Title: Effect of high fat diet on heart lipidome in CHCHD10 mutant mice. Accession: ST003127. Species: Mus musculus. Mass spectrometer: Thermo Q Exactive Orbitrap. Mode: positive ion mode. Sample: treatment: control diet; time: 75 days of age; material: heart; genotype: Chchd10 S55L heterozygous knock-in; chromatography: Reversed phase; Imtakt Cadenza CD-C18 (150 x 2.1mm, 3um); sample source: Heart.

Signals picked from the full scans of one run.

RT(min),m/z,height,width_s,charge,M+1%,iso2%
14.48,782.5631,7.5e6,16,1,39,10
14.50,885.5464,7.4e6,12,1,53,19
14.52,902.5727,1.9e7,12,1,54,18
14.52,625.5175,1.4e7,12,1,46,10
14.52,907.5280,1.1e7,13,1,53,17
14.54,762.5049,8.3e6,12,1,50,14
14.54,804.5514,5.9e6,13,1,50,-
14.58,730.5363,4.4e7,13,1,46,12
14.74,429.3717,4.1e6,12,1,32,6
14.76,575.5020,6.5e6,13,1,42,9
14.78,856.5824,8.3e6,16,1,55,17
14.78,857.5137,4.7e6,12,1,51,-
14.80,852.5568,5.5e6,12,1,53,-
14.86,756.5517,1.4e8,19,1,47,12
14.86,778.5338,9.0e6,22,1,47,-
14.88,806.5672,5.2e8,12,1,51,15
14.89,828.5485,3.4e7,13,1,52,-
14.89,844.5227,7.5e6,13,1,57,22
14.91,601.5176,8.4e6,12,1,45,11
14.91,878.5724,8.2e6,13,1,53,-
14.93,883.5284,4.4e6,14,1,63,-
15.01,832.5821,2.6e7,12,1,58,16
15.05,780.5518,5.3e7,13,1,50,-
15.05,810.5001,6.9e6,12,1,49,15
15.05,802.5339,4.9e6,12,1,51,-
15.07,788.5203,3.1e7,13,1,52,15
15.15,689.5576,1.1e7,14,1,44,10
15.23,738.5054,7.6e6,13,1,48,-
15.29,856.5827,5.6e6,15,1,60,-
15.32,820.5225,1.5e7,17,1,52,26
15.34,782.5678,1.5e9,13,1,49,14
15.34,804.5486,6.4e7,16,1,50,-
15.34,570.5461,1.7e7,12,1,40,10
15.36,847.6016,9.6e6,14,1,45,14
15.38,852.5568,5.4e6,15,1,50,-
15.40,878.5729,4.4e6,14,1,44,-
15.40,601.5182,4.4e6,23,1,42,12
15.44,768.5532,5.1e6,13,1,49,14
15.46,756.5525,8.9e7,14,1,45,12
15.48,764.5428,6.9e6,10,1,44,-
15.50,575.5024,9.6e6,12,1,42,9
15.52,769.4981,4.4e6,12,1,43,19
15.54,719.5684,1.0e7,14,1,41,11
15.56,531.4070,1.2e7,21,1,35,5
15.69,714.5058,8.8e6,12,1,45,12
15.73,755.5552,2.7e7,14,-,-,-
15.73,764.5207,1.9e7,13,1,48,14
15.73,777.5358,5.9e6,14,-,-,-
15.75,858.5988,1.3e7,13,1,56,17
15.77,778.5359,5.7e6,30,1,39,-
15.79,339.2887,1.0e7,12,1,22,3
15.79,797.5285,7.4e6,12,1,47,-
15.79,775.5472,5.3e6,12,1,55,-
15.81,792.5736,7.5e6,12,1,48,-
15.89,744.5524,2.0e7,13,1,46,12
15.89,738.5053,4.8e6,12,1,49,-
15.97,844.5232,1.2e7,16,1,52,30
16.00,806.5680,1.6e9,13,1,51,21
16.00,828.5489,6.0e7,16,1,50,20
16.04,570.5463,3.4e7,10,1,39,8
16.04,759.5866,1.7e7,12,1,39,9
16.04,742.5599,6.0e6,12,1,44,-
16.06,770.5679,1.5e7,16,1,51,13
16.06,806.5049,5.8e6,14,-,-,-
16.12,832.5827,2.1e8,26,1,53,16
16.16,740.5212,4.3e7,12,1,46,-
16.16,854.5645,1.2e7,15,1,52,16
16.16,928.5893,8.5e6,12,1,54,23
16.16,651.5337,5.8e6,12,1,53,14
16.16,764.5546,5.1e6,15,1,51,-
16.20,762.5030,6.5e6,12,1,51,-
16.24,772.5263,1.7e7,12,1,52,15
16.31,728.5183,5.1e6,9,1,47,14
16.31,792.5890,4.4e6,12,1,46,8
16.33,706.5366,8.8e7,13,1,43,11
16.35,725.5551,5.0e7,10,1,44,10
16.35,742.5297,5.0e6,22,1,31,-
16.43,703.5740,8.1e8,12,1,45,11
16.43,858.5982,1.2e7,13,1,55,15
16.47,858.5240,1.8e7,9,1,54,16
16.49,836.5416,2.1e8,12,1,52,17
16.49,651.5338,4.5e6,14,1,48,10
16.51,738.6454,2.5e8,14,1,44,12
16.51,766.5724,4.3e6,14,1,55,-
16.51,760.6261,4.2e6,9,1,47,15
16.53,732.5525,3.1e8,14,1,44,12
16.53,737.6394,1.0e7,14,-,-,-
16.53,754.5334,5.4e6,8,1,37,-
16.56,804.5495,2.5e7,9,1,50,-
16.56,820.5221,4.9e6,8,1,49,15
16.58,577.5179,7.2e6,13,1,43,10
16.60,854.5740,4.3e6,14,-,-,-
16.62,782.5682,2.8e9,14,1,49,13
16.66,603.5337,7.7e6,13,1,50,-
16.66,880.5896,5.9e6,11,1,56,-
16.68,909.5443,1.2e7,16,-,-,-
16.70,904.5890,4.0e8,13,1,52,17
16.70,627.5337,3.5e8,13,1,45,11
16.70,887.5627,1.8e8,13,1,54,17
16.70,729.5894,8.0e7,13,1,46,11
16.72,808.5831,9.0e8,13,1,52,14
16.74,910.5478,7.5e6,17,-,-,-
16.74,820.5826,6.2e6,13,1,47,19
16.77,764.5213,5.0e8,9,1,49,14
16.77,623.5029,7.1e6,10,1,54,16
16.77,930.6046,5.8e6,13,1,55,-
16.79,834.5986,4.2e7,25,1,56,18
16.79,786.5024,7.7e6,9,1,38,13
16.85,748.5263,6.3e6,11,-,-,-
16.85,812.5177,5.0e6,7,1,55,-
16.87,790.5364,3.1e8,11,1,50,14
16.93,790.5724,2.4e8,13,1,50,15
16.93,758.6256,3.0e7,11,1,40,-
16.93,780.5502,2.9e7,17,1,43,-
16.93,796.5244,4.6e6,13,1,58,-
16.97,758.5684,6.0e9,13,1,47,12
17.00,758.4761,1.2e7,14,-,-,-
17.00,758.6809,7.0e6,9,-,-,-
17.02,603.5339,5.9e7,11,1,43,9
17.02,812.5423,5.6e7,15,1,47,17
17.02,880.5898,5.0e7,11,1,51,15
17.02,863.5631,2.6e7,11,1,56,16
17.04,759.5147,8.0e6,11,1,31,-
17.06,766.5579,3.5e7,13,1,49,14
17.06,749.5333,1.4e7,13,1,55,-
17.08,784.5835,3.1e9,13,1,49,13
17.08,577.5182,7.0e7,13,1,40,8
17.08,820.5828,2.3e7,11,1,52,17
17.08,838.5567,1.8e7,13,1,58,20
17.10,816.5876,2.8e7,11,1,49,-
17.14,816.5527,4.9e6,9,1,47,-
17.16,822.5419,4.9e6,11,1,62,-
17.18,806.5652,2.9e7,14,1,55,-
17.25,705.5895,7.8e7,10,1,40,10
17.25,796.5816,1.1e7,12,1,58,17
17.25,690.5063,1.0e7,9,1,36,9
17.29,762.5035,1.0e7,10,1,49,-
17.29,599.5026,5.9e6,10,1,47,-
17.31,740.5217,3.3e8,10,1,45,12
17.31,792.5883,2.9e8,12,1,50,14
17.33,818.6036,6.1e7,10,1,52,13
17.33,788.5433,6.0e7,11,1,49,-
17.33,860.6155,7.3e6,13,1,67,24
17.33,830.5667,5.6e6,14,1,52,-
17.35,808.5833,5.8e8,13,1,52,-
17.35,720.5529,2.3e7,11,1,43,12
17.39,766.5373,3.2e8,10,1,48,13
17.39,625.5186,5.0e6,11,1,57,-
17.43,753.6125,4.3e8,11,1,46,11
17.43,930.6051,8.3e6,10,1,57,23
17.43,653.5499,5.5e6,10,1,49,-
17.44,752.6062,2.9e7,10,-,-,-
17.44,686.5551,7.6e6,11,1,43,-
17.46,629.5494,7.6e7,10,1,46,11
17.46,906.6050,7.6e7,10,1,49,17
17.46,889.5786,3.6e7,10,1,54,17
17.46,717.5895,2.2e7,10,1,42,11
17.48,792.5536,1.4e7,24,1,54,18
17.48,911.5604,6.7e6,10,1,67,-
17.50,766.5729,4.0e8,10,1,49,13
17.50,810.5971,2.2e8,24,1,50,14
17.50,746.5687,5.3e7,11,1,48,13
17.54,716.5560,6.2e6,8,1,39,-
17.58,796.5830,1.3e8,10,1,49,14
17.60,738.5038,1.0e7,9,1,43,-
17.60,774.5903,7.6e6,10,-,-,-
17.62,716.5216,4.5e8,11,1,43,10
17.62,822.5986,1.7e7,13,1,51,14
17.62,575.5035,1.2e7,11,1,45,-
17.62,692.5583,8.7e6,11,1,45,11
17.66,743.6044,1.1e7,10,1,47,9
17.69,748.5266,7.2e8,11,1,47,13
17.69,770.5084,1.2e7,14,1,48,-
17.69,518.4928,5.5e6,9,1,36,-
17.69,607.5081,5.0e6,10,1,48,11
17.71,838.5577,5.3e7,13,1,52,16
17.71,778.5363,2.4e7,9,1,53,-
17.71,601.5189,8.8e6,10,1,39,-
17.73,742.5378,4.0e8,10,1,45,12
17.75,814.5577,2.0e7,13,1,52,13
17.77,774.5419,3.0e8,10,1,50,14
17.77,718.5737,1.1e7,16,1,45,10
17.81,768.5889,1.9e8,10,1,50,14
17.81,796.5254,1.0e7,9,1,50,13
17.85,794.6040,2.1e8,10,1,50,13
17.85,742.5732,1.5e8,9,1,46,-
17.85,745.5846,4.1e6,9,-,-,-
17.87,772.5838,4.4e8,10,1,48,13
17.87,798.5993,4.2e7,14,1,51,14
17.87,804.5876,4.3e6,8,1,45,-
17.88,810.5995,3.1e8,16,1,51,15
17.90,860.6145,2.5e7,13,1,56,19
17.90,655.5653,1.5e7,9,1,41,13
17.90,820.6203,1.4e7,14,1,53,10
17.90,915.5959,6.2e6,11,1,71,24
17.92,932.6214,1.6e7,10,1,62,22
17.96,834.5995,2.8e9,11,1,53,16
17.96,766.5372,1.6e8,12,1,49,-
17.96,629.5495,6.6e7,10,1,43,10
17.96,906.6050,6.0e7,10,1,51,15
